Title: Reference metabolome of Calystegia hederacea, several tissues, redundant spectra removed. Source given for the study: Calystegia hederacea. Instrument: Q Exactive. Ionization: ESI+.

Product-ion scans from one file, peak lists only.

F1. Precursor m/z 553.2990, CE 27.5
553.2985 100
203.0528 1
391.2450 1
81.0704 1
317.1968 1
184.0739 1
67.0550 1
105.0703 1
79.0550 1
93.0706 1
91.0551 1
98.9761 1
109.1016 1
259.0795 1
95.0502 1
95.0861 1
107.0855 1
227.0663 1
438.9309 1
541.5038 1

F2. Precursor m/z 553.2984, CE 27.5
553.2986 100
184.0739 3
81.0707 2
67.0550 2
317.1963 2
81.0342 2
109.1016 2
79.0549 1
119.0861 1
71.0501 1
91.0549 1
93.0708 1
95.0858 1
107.0858 1
125.0005 1
185.0769 1
203.0536 1
87.1004 1
333.2930 1
465.2997 1
97.0290 1
186.0798 1
161.1673 1
173.1169 1

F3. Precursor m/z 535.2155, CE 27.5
535.2153 100
70.8784 1
70.0660 1
88.0764 1
81.0706 1
105.0705 1
59.0501 1
79.0550 1
84.0816 1
471.6922 1
531.2906 1
85.0289 1
397.1814 1

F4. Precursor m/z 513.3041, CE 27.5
513.3033 100
203.0533 1
81.0706 1
67.0550 1
56.9657 1
84.0816 1
91.0547 1
107.0861 1
185.0426 1
259.0797 1

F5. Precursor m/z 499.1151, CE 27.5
245.0508 100
217.0194 67
185.0297 54
173.0297 45
499.1103 42
145.0347 41
155.0191 36
143.0191 34
337.0621 31
319.0510 25
101.0088 22
119.0193 20
157.0346 19
161.0298 19
277.0413 18
275.0604 18
167.0191 17
197.0294 17
131.0192 16
127.0243 15
247.0297 15
203.0401 14
365.0933 13
235.0306 13
227.0399 12
263.0614 12
301.0412 11
257.0507 11
363.0590 11
112.9914 10
305.0724 10
215.0398 10
229.0197 10
133.0348 8
171.0137 8
131.0021 8

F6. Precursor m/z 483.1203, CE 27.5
245.0508 100
219.0352 85
201.0245 68
185.0296 47
321.0669 46
483.1196 40
173.0297 40
303.0562 31
155.0190 29
143.0190 28
119.0193 21
161.0297 20
197.0298 18
261.0468 18
101.0088 17
131.0191 16
203.0401 15
365.0936 15
213.0246 14
275.0610 14
227.0403 13
167.0189 13
231.0353 12
263.0617 12
145.0348 11
305.0715 11
157.0347 9
249.0455 9
215.0402 8
257.0509 8
179.0191 6
279.0570 6
335.0823 5
255.0354 5
127.0246 5
169.0350 5

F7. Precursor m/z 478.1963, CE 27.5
246.1491 100
237.1438 24
228.1387 12
219.1331 4
55.0551 3
174.1045 2
85.0292 2
61.0293 2
91.0395 1
86.0971 1
201.1273 1
73.0290 1
83.0859 1
97.0285 1
355.1810 1

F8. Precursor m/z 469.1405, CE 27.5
333.0668 100
133.0348 49
159.0504 28
315.0560 20
177.0611 20
271.0666 19
115.0244 18
195.0715 15
289.0770 10
243.0717 10
295.1242 7
101.0089 7
213.0250 6
231.0353 6
119.0194 6
151.0449 5
141.0396 5
245.0509 5
241.0558 4
147.0502 4
227.0405 4
143.0188 4
259.0667 4
197.0664 3
129.0399 3
213.0612 3
219.0721 3
351.1143 3
187.0451 2
215.0764 2
145.0352 2
185.0297 2
223.0459 2
295.0882 2
161.0296 2
181.0351 1

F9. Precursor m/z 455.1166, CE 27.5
455.1163 100
112.8961 83
114.8934 6

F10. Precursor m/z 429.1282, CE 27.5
112.9914 100
293.0720 74
131.0018 66
231.0715 53
275.0621 43
159.0505 40
193.0387 39
293.0508 35
133.0348 33
177.0609 31
175.0277 22
115.0244 20
211.0491 18
203.0768 17
149.0124 13
195.0716 13
249.0860 13
221.0873 12
311.0656 11
295.1256 9
141.0399 8
183.0505 8
56.9656 7
249.0635 7
174.9916 7
173.0297 5
201.0603 5
85.0289 5
145.0344 5
219.0717 4
98.9759 4
163.0395 4
155.0187 3
233.0509 3
101.0088 3
193.0016 3

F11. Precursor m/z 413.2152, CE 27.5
413.2149 100
81.0706 2
67.0552 1
79.0549 1
81.0341 1
97.0288 1
69.0341 1
85.0291 1
371.2278 1
55.0551 1
91.0546 1
93.0703 1
95.0860 1
69.0706 1
83.0497 1
107.0859 1
119.0863 1
145.1016 1
56.9657 1
61.0290 1
95.0495 1
105.0701 1
133.1007 1
159.1174 1

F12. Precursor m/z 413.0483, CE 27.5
413.0476 100
277.0770 48
133.0349 17
295.1238 16
369.0585 12
159.0505 9
115.0244 8
177.0601 8
295.0878 7
219.0708 5
259.0668 5
233.0873 5
175.0460 4
112.9915 4
219.0350 4
195.0710 3
201.0243 3
141.0392 3
171.0508 2
229.0564 2
119.0194 2
209.0872 2
245.0504 2
85.0289 2
101.0087 2
161.0299 2
129.0391 2
189.0606 2
147.0501 2
164.9948 2
191.0762 2
211.0458 2
215.0769 2
183.0505 1
136.0619 1
155.0193 1
